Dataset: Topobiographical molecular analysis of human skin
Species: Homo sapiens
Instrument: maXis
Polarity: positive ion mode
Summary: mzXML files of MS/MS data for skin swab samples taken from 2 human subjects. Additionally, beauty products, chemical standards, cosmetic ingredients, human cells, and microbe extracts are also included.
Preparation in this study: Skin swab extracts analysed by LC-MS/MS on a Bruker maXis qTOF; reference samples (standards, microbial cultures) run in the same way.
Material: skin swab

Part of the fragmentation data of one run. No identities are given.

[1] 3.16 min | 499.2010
95.085(6)
114.099(7)
131.038(7)
140.047(6)
143.089(7)
179.087(6)
197.061(6)
231.082(8)
244.046(7)
265.070(7)
303.088(6)
313.093(7)
337.101(18)
338.104(9)
369.135(6)
370.117(6)
409.129(7)
490.763(6)
496.187(6)
496.697(7)
497.183(6)
499.195(100)

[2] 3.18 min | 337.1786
123.114(24)
139.117(24)
148.995(26)
165.094(30)
173.865(24)
219.066(26)
280.062(27)
293.161(25)
303.158(22)
313.202(25)
320.156(22)
324.939(39)
335.143(24)
335.185(100)

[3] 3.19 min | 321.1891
113.061(2)
116.016(10)
142.118(3)
143.096(3)
144.012(10)
162.022(100)
163.025(8)
164.016(6)
174.135(2)
179.047(4)
181.049(4)
201.128(9)
230.140(2)
233.090(2)
242.124(3)
249.091(4)
285.216(2)
286.151(3)
297.102(2)
304.157(25)
305.162(6)
319.159(3)

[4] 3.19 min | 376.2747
103.041(29)
137.059(24)
144.102(23)
145.048(47)
145.101(27)
149.060(23)
156.145(21)
175.110(21)
184.132(30)
195.139(23)
201.086(22)
221.086(22)
272.212(23)
296.116(22)
299.181(37)
305.109(23)
334.261(34)
335.926(31)
345.270(22)
350.078(32)
355.204(22)
374.248(100)

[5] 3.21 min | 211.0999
105.034(40)
106.038(4)
149.060(100)
150.063(18)

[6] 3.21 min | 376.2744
97.063(7)
105.073(6)
127.112(7)
135.117(7)
144.104(6)
153.126(6)
155.139(7)
171.139(16)
172.139(6)
205.052(7)
205.129(7)
270.911(8)
271.137(7)
283.010(7)
284.189(6)
297.169(9)
298.177(10)
303.181(6)
326.050(8)
328.269(7)
339.175(6)
374.252(100)

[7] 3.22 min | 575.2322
157.031(7)
172.064(6)
183.027(5)
197.015(7)
233.077(7)
234.093(6)
267.054(18)
271.091(6)
289.949(5)
295.220(5)
337.111(5)
365.134(100)
366.143(27)
381.048(9)
387.008(6)
417.130(6)
462.397(8)
502.204(5)
502.726(7)
545.191(6)
558.201(5)

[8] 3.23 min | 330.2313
99.077(14)
100.067(16)
105.031(16)
110.106(16)
133.110(17)
141.129(22)
149.060(52)
149.099(14)
157.051(17)
162.018(15)
166.972(14)
169.122(100)
170.127(14)
195.089(16)
226.098(14)
251.176(22)
253.086(18)
271.150(67)
283.037(16)
297.153(16)
307.744(15)
327.837(17)

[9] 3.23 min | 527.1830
137.096(10)
140.040(6)
153.054(12)
166.025(6)
181.048(100)
182.051(19)
183.057(8)
185.082(8)
199.062(14)
233.081(9)
266.035(6)
270.100(6)
317.027(7)
325.091(19)
327.148(6)
343.095(25)
344.109(7)
407.177(6)
414.373(7)
452.134(7)
468.049(7)
519.011(7)

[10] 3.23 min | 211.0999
105.033(53)
106.037(4)
113.036(2)
123.041(3)
133.098(3)
140.825(3)
149.060(100)
150.063(21)
151.067(3)
176.048(3)
191.042(3)
193.123(3)
195.145(2)

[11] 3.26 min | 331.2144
99.083(11)
105.033(18)
105.075(11)
127.110(9)
141.128(21)
149.060(100)
162.025(18)
169.123(38)
177.097(9)
185.115(11)
195.101(10)
199.095(9)
202.109(18)
213.153(11)
257.033(10)
271.154(26)
275.116(9)
281.244(12)
296.941(12)
301.933(11)
306.048(10)
316.274(12)

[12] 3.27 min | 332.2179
123.048(12)
125.023(19)
141.068(12)
144.059(13)
145.049(14)
149.024(14)
149.059(100)
153.070(16)
162.024(12)
169.120(12)
172.121(13)
175.147(15)
210.122(14)
217.157(12)
221.089(13)
225.071(15)
239.059(14)
247.050(13)
255.178(14)
261.187(14)
291.984(20)
330.226(23)

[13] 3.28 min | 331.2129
81.913(2)
106.035(2)
149.060(13)
162.022(3)
171.124(3)
187.115(2)
202.108(2)
203.109(3)
253.076(2)
265.180(2)
271.150(2)
273.033(2)
285.233(2)
298.163(2)
309.218(2)
318.272(2)
329.193(2)
331.210(100)

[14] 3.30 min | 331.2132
105.032(3)
122.024(5)
127.108(3)
137.057(3)
149.059(21)
153.026(3)
164.069(3)
166.085(3)
190.071(3)
195.176(3)
211.135(3)
234.142(3)
235.101(3)
251.138(3)
253.130(3)
271.160(4)
278.132(3)
285.186(3)
292.083(3)
329.188(4)
329.672(3)
331.209(100)

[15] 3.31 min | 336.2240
93.074(58)
99.044(53)
123.118(58)
138.127(50)
143.089(50)
183.057(63)
197.186(82)
202.113(53)
229.165(58)
231.178(50)
282.911(79)
294.054(53)
317.130(55)
318.208(100)
334.210(63)

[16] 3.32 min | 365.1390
105.107(5)
145.063(7)
147.043(5)
167.065(5)
169.060(8)
183.043(6)
184.075(5)
195.134(5)
214.124(5)
235.092(5)
250.062(5)
251.120(13)
261.106(5)
284.686(5)
291.159(5)
309.169(9)
313.681(5)
328.226(5)
328.269(7)
333.136(5)
355.673(6)
365.137(100)

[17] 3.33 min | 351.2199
119.079(40)
123.118(40)
177.084(43)
181.048(43)
185.112(55)
207.136(43)
215.018(40)
221.234(45)
235.090(96)
237.093(43)
246.163(45)
258.897(40)
259.128(43)
259.160(51)
300.936(66)
318.271(62)
326.927(51)
335.222(43)
340.264(45)
349.130(49)
349.202(100)
349.234(74)

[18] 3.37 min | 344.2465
105.032(45)
125.096(9)
137.133(14)
163.074(100)
164.077(23)
183.139(13)
193.166(7)
211.135(9)
248.055(7)
249.063(7)
267.161(25)
285.167(27)
288.067(9)
291.189(8)
298.866(8)
307.172(8)
316.154(7)
322.017(7)
323.271(8)
324.734(7)
342.226(39)
344.242(87)

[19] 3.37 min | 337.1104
117.924(25)
143.066(37)
143.096(29)
159.962(29)
181.051(31)
192.960(25)
238.107(25)
243.149(25)
285.189(28)
294.968(32)
303.310(24)
319.215(25)
335.187(100)

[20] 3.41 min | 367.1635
116.064(5)
128.064(4)
131.085(4)
142.076(5)
145.060(4)
154.068(5)
167.065(4)
181.088(6)
183.124(5)
197.125(4)
198.044(7)
217.014(5)
223.094(4)
244.180(5)
251.178(9)
252.187(4)
270.107(6)
295.210(5)
351.154(6)
364.220(5)
365.135(100)
365.193(14)

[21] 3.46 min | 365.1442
105.030(37)
125.003(39)
137.057(37)
143.092(55)
151.036(69)
173.062(39)
179.066(37)
190.124(61)
210.013(53)
224.106(37)
237.117(57)
243.098(59)
248.063(61)
252.094(39)
260.089(37)
267.132(37)
334.127(53)
337.917(41)
347.205(43)
348.143(47)
354.324(49)
363.180(100)

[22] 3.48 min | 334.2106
99.048(27)
99.958(25)
100.083(23)
115.070(22)
149.059(90)
185.007(23)
195.177(72)
196.184(24)
209.098(28)
213.186(100)
214.187(32)
235.098(26)
261.148(23)
266.100(26)
279.204(24)
299.200(26)
311.080(23)
311.270(30)
313.941(26)
328.842(32)
332.131(27)
332.239(26)

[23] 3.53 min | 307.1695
107.049(92)
108.051(35)
121.100(36)
131.050(92)
155.109(33)
169.058(73)
171.077(30)
184.116(30)
187.112(35)
209.023(30)
211.115(32)
212.171(32)
219.057(36)
228.220(35)
247.087(47)
249.151(32)
265.092(32)
279.081(36)
288.914(39)
289.150(39)
290.139(100)
305.148(33)

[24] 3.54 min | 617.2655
98.977(6)
123.078(6)
162.023(6)
237.145(6)
285.181(18)
293.161(6)
307.161(9)
317.208(6)
318.188(7)
330.149(6)
335.198(11)
336.201(11)
350.182(9)
380.245(6)
445.195(6)
461.688(6)
477.213(6)
557.173(6)
600.610(8)
614.266(6)
615.252(8)
617.257(100)

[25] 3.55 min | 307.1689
107.051(62)
131.049(100)
143.063(37)
147.078(54)
147.117(70)
151.053(76)
152.035(41)
163.118(37)
169.059(95)
173.093(52)
187.108(52)
193.062(44)
209.095(37)
213.134(37)
243.143(38)
249.088(37)
262.143(52)
289.156(38)
289.188(87)
290.139(97)
291.137(56)
305.291(40)

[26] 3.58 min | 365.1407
117.070(83)
219.104(79)
243.100(100)
250.279(66)
302.199(72)
307.939(76)
308.148(76)
310.180(76)
334.272(86)
346.920(83)
356.821(90)
363.175(83)

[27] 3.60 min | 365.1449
91.056(54)
105.027(54)
109.064(56)
111.078(64)
145.101(82)
160.992(51)
167.072(56)
185.995(54)
194.083(72)
210.921(62)
243.090(49)
248.104(56)
249.101(100)
256.937(67)
263.111(54)
265.170(59)
319.152(54)
326.176(49)
363.215(69)

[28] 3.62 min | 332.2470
105.036(25)
106.039(24)
107.084(22)
110.978(23)
125.091(23)
135.113(26)
145.047(40)
149.060(100)
150.064(70)
150.150(36)
153.124(22)
163.118(22)
165.071(22)
178.994(24)
209.098(31)
236.108(23)
255.155(23)
265.931(24)
273.172(23)
274.167(17)
295.183(30)
330.221(22)

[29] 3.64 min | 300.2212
85.031(5)
95.050(5)
95.086(6)
97.993(4)
109.105(4)
111.116(4)
139.113(13)
144.101(6)
149.031(4)
155.104(5)
157.126(8)
158.127(4)
163.032(5)
224.094(5)
241.143(100)
242.146(15)
251.201(4)
257.251(5)
258.250(5)
261.119(4)
274.022(5)
275.250(7)

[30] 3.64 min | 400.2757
117.085(62)
120.060(72)
124.009(62)
145.106(69)
175.142(72)
195.048(62)
213.171(69)
247.956(59)
258.894(59)
265.173(100)
282.145(62)
294.135(62)
305.929(66)
317.134(62)
329.001(72)
329.196(75)
334.134(59)
335.928(81)
339.252(72)
345.174(62)
367.223(66)
377.000(66)

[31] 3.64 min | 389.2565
111.074(71)
178.074(75)
179.087(68)
185.061(68)
190.101(68)
202.076(71)
202.110(75)
203.067(68)
222.072(82)
233.136(86)
254.914(68)
275.162(86)
277.078(68)
287.079(82)
306.281(93)
317.162(71)
318.935(96)
319.095(75)
337.106(71)
342.148(79)
347.190(100)
356.952(79)

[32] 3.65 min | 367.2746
99.044(6)
101.028(10)
105.107(7)
117.090(17)
118.096(7)
135.099(6)
173.124(7)
175.135(11)
190.090(6)
200.095(6)
207.058(7)
207.130(13)
232.008(7)
233.175(7)
249.151(6)
276.870(6)
287.193(7)
314.223(8)
331.201(6)
347.190(6)
365.133(100)
365.195(9)

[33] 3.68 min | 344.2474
92.888(3)
104.885(4)
105.034(17)
123.115(4)
129.063(3)
133.087(4)
137.043(3)
140.080(3)
141.130(6)
144.104(3)
155.119(3)
163.075(38)
164.077(10)
167.945(4)
169.104(4)
221.145(3)
223.134(4)
255.136(3)
277.105(3)
284.283(3)
341.821(6)
344.243(100)

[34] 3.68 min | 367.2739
104.108(9)
117.090(26)
164.016(11)
175.133(8)
176.140(7)
184.072(12)
193.142(8)
195.098(20)
201.029(9)
203.056(7)
233.175(9)
234.181(7)
251.185(8)
253.195(7)
306.281(8)
309.200(9)
322.192(8)
334.276(11)
343.809(9)
355.283(8)
365.135(100)
365.193(12)

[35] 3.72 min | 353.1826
105.068(14)
117.067(10)
121.103(9)
125.000(9)
130.942(8)
133.100(11)
145.099(22)
147.110(8)
153.127(10)
159.116(11)
161.133(8)
171.113(10)
201.165(8)
213.165(13)
255.211(100)
256.214(15)
256.284(8)
278.928(9)
289.202(8)
299.179(12)
338.272(10)
351.212(65)

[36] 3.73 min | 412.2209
91.050(7)
105.071(16)
106.070(8)
119.087(7)
131.084(10)
133.100(12)
142.939(15)
145.102(11)
147.115(11)
175.142(7)
199.123(8)
228.160(7)
255.210(100)
256.212(22)
263.237(7)
297.065(7)
333.168(8)
341.928(7)
345.252(7)
353.172(14)
388.285(7)
410.255(40)

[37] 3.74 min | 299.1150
103.081(27)
133.103(23)
163.151(22)
193.161(27)
211.065(20)
220.215(22)
237.088(45)
238.212(23)
239.236(16)
240.232(17)
247.165(28)
255.202(19)
257.246(100)
271.065(23)
280.136(26)
281.148(22)
281.191(26)
297.147(26)

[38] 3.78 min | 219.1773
105.073(8)
112.989(7)
113.095(7)
121.098(6)
141.087(7)
143.995(14)
155.083(7)
158.930(7)
171.074(8)
194.086(9)
200.064(9)
203.143(10)
204.152(5)
206.067(8)
209.077(7)
217.081(6)
219.174(100)

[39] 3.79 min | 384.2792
107.087(6)
129.083(5)
133.112(6)
134.112(6)
144.104(5)
145.065(5)
145.104(6)
149.097(6)
157.063(6)
178.085(5)
187.149(6)
206.069(5)
251.163(5)
325.206(4)
342.914(5)
356.104(5)
382.269(11)
384.274(100)

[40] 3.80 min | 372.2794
131.047(32)
149.055(28)
165.160(58)
175.158(35)
183.176(55)
184.074(51)
185.029(30)
193.123(30)
206.081(31)
209.155(31)
225.131(28)
253.083(30)
295.191(100)
297.178(30)
298.111(30)
307.030(32)
340.224(30)
358.241(30)
364.148(30)
368.116(31)
369.181(42)
370.261(34)

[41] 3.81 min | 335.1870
118.040(16)
123.118(19)
149.060(15)
179.068(16)
231.088(16)
239.161(14)
243.091(14)
248.113(15)
257.234(15)
277.135(18)
293.107(17)
305.714(20)
313.220(15)
333.174(15)
333.208(12)
335.182(100)

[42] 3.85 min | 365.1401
105.028(5)
109.028(5)
149.019(5)
153.088(4)
165.130(5)
166.172(5)
205.189(5)
205.211(5)
213.107(5)
270.068(5)
271.209(5)
284.062(5)
318.771(4)
324.935(4)
352.291(5)
363.173(7)
363.216(14)
363.277(4)
365.136(100)

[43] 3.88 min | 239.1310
91.054(5)
105.034(55)
106.036(8)
121.101(5)
123.041(4)
129.065(7)
141.118(6)
163.075(100)
164.081(11)
165.082(5)
169.000(4)
177.131(5)
181.080(4)
192.105(5)
201.159(5)
213.920(4)
219.134(4)
220.133(4)
227.944(6)

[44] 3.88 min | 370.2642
91.055(55)
104.108(63)
109.107(38)
119.051(32)
128.109(31)
147.113(30)
162.023(42)
179.047(56)
181.156(77)
184.073(100)
189.124(35)
199.154(31)
209.149(32)
224.118(30)
272.177(32)
281.169(34)
285.221(46)
312.183(44)
313.146(32)
319.226(34)
341.075(30)
346.927(34)

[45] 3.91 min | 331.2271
101.071(9)
107.088(8)
129.066(60)
130.049(98)
147.077(73)
148.082(15)
149.059(100)
149.131(9)
150.061(9)
167.143(60)
168.145(13)
184.170(14)
202.178(12)
267.205(11)
275.248(9)
286.197(9)
295.195(16)
296.185(38)
313.212(74)
314.211(19)
315.202(10)
321.671(10)

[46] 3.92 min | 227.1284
108.022(7)
143.992(10)
149.057(12)
167.096(8)
167.955(7)
183.146(8)
194.093(7)
209.146(7)
210.152(14)
227.125(100)

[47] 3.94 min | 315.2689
96.088(2)
105.039(2)
106.037(2)
107.046(5)
139.070(2)
147.076(2)
149.061(19)
153.125(3)
212.201(100)
213.204(18)
214.204(3)
225.041(2)
255.158(5)
257.166(2)
269.131(2)
275.241(4)

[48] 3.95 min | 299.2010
95.086(5)
106.039(6)
110.102(5)
111.080(5)
129.066(30)
130.050(100)
135.115(8)
147.077(40)
148.077(8)
153.127(24)
154.129(7)
170.153(15)
236.165(7)
237.166(7)
253.189(5)
254.176(10)
257.249(16)
258.253(11)
275.258(11)
281.182(8)
282.169(24)
283.169(8)

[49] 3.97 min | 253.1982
105.032(63)
105.066(28)
128.064(22)
129.069(34)
131.088(22)
137.136(22)
141.070(26)
143.092(27)
146.116(23)
150.130(22)
155.087(36)
157.104(23)
163.075(100)
166.070(22)
175.115(24)
177.126(22)
191.185(25)
195.106(26)
197.132(59)
225.163(23)
239.139(23)
239.166(23)

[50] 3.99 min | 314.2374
105.034(4)
149.059(16)
153.127(17)
154.130(4)
171.138(14)
172.140(4)
212.198(3)
254.895(2)
255.159(100)
256.161(13)
257.167(3)
287.136(2)

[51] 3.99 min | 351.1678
105.068(12)
109.101(17)
116.061(8)
117.070(8)
131.088(10)
142.078(8)
143.089(9)
145.100(23)
149.099(8)
156.098(8)
157.101(12)
159.115(16)
169.105(12)
173.132(8)
185.128(12)
197.129(11)
199.159(9)
225.160(13)
253.194(100)
254.197(42)
349.200(10)
351.163(40)

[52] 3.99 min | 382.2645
105.067(33)
107.050(70)
109.059(34)
121.101(39)
127.114(31)
144.102(34)
163.077(33)
172.126(31)
197.144(34)
221.149(57)
281.197(34)
323.190(100)
324.183(49)
345.259(39)
363.177(31)
377.853(39)

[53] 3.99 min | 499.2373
102.066(5)
117.090(4)
124.079(10)
131.069(4)
133.087(9)
134.089(5)
146.091(10)
155.096(4)
177.111(13)
199.130(8)
221.136(5)
245.144(4)
253.187(5)
260.907(4)
261.109(100)
262.112(18)
263.115(6)
265.173(6)
287.143(4)
352.149(5)
426.838(4)
474.129(4)

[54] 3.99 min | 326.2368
95.089(7)
109.098(9)
112.015(5)
129.076(5)
137.131(8)
147.115(7)
148.122(5)
151.104(7)
153.130(6)
165.128(7)
166.128(7)
180.075(6)
237.145(6)
267.160(100)
268.162(15)
268.231(7)
269.163(5)
273.194(5)
303.288(5)
307.179(5)
311.203(6)
326.232(90)

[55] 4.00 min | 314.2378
149.059(4)
153.127(14)
171.138(15)
255.160(100)
256.163(14)
257.168(2)

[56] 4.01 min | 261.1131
162.010(13)
195.957(6)
219.134(6)
245.156(6)
261.110(100)

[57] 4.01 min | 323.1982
95.084(8)
109.101(5)
118.068(4)
123.118(10)
137.134(6)
144.099(5)
147.122(4)
165.127(5)
169.057(4)
267.159(100)
287.089(5)
306.171(5)
323.194(53)

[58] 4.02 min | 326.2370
93.013(3)
95.086(5)
107.088(2)
109.081(3)
109.103(9)
110.105(5)
131.106(2)
137.132(5)
144.098(2)
147.118(5)
151.048(2)
165.127(4)
169.047(4)
223.135(3)
225.146(3)
267.159(70)
268.165(7)
285.276(6)
294.152(3)
303.287(3)
324.199(3)
326.233(100)

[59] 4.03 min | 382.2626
97.106(6)
107.081(6)
121.101(7)
123.045(6)
139.880(5)
147.115(6)
157.086(6)
179.140(8)
189.162(6)
201.168(6)
203.141(6)
216.116(7)
251.201(6)
291.163(6)
313.111(6)
320.094(7)
321.163(6)
352.168(6)
364.247(7)
367.227(6)
380.236(6)
382.258(100)

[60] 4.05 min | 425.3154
115.072(17)
117.093(28)
144.102(18)
173.093(16)
175.134(11)
176.127(17)
189.162(17)
215.127(22)
225.184(30)
231.173(19)
233.173(13)
253.146(20)
261.110(100)
262.117(24)
263.112(16)
279.168(18)
294.057(17)
351.208(15)
406.880(24)
423.229(11)

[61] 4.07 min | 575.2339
102.066(11)
155.104(21)
177.113(24)
178.861(11)
181.082(10)
188.104(10)
199.126(17)
210.114(11)
223.119(11)
232.126(11)
235.803(12)
242.790(10)
243.153(11)
261.110(76)
265.162(17)
279.809(11)
280.148(10)
287.187(11)
323.846(13)
337.103(100)
338.113(30)
344.890(13)

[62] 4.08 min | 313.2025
105.033(4)
130.050(4)
134.975(4)
147.118(5)
149.062(17)
150.030(4)
150.138(5)
151.116(4)
160.033(4)
244.886(5)
252.195(4)
255.158(15)
256.163(8)
257.170(7)
265.730(4)
271.161(6)
277.910(4)
278.222(4)
288.938(5)
296.226(5)
311.174(6)
313.199(100)

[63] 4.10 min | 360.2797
105.034(13)
142.076(5)
145.049(6)
163.076(44)
164.082(4)
165.081(3)
220.215(4)
229.035(4)
231.061(5)
244.130(4)
256.224(5)
283.190(8)
296.147(5)
301.215(4)
303.154(4)
343.227(4)
346.280(4)
358.261(18)
360.275(100)
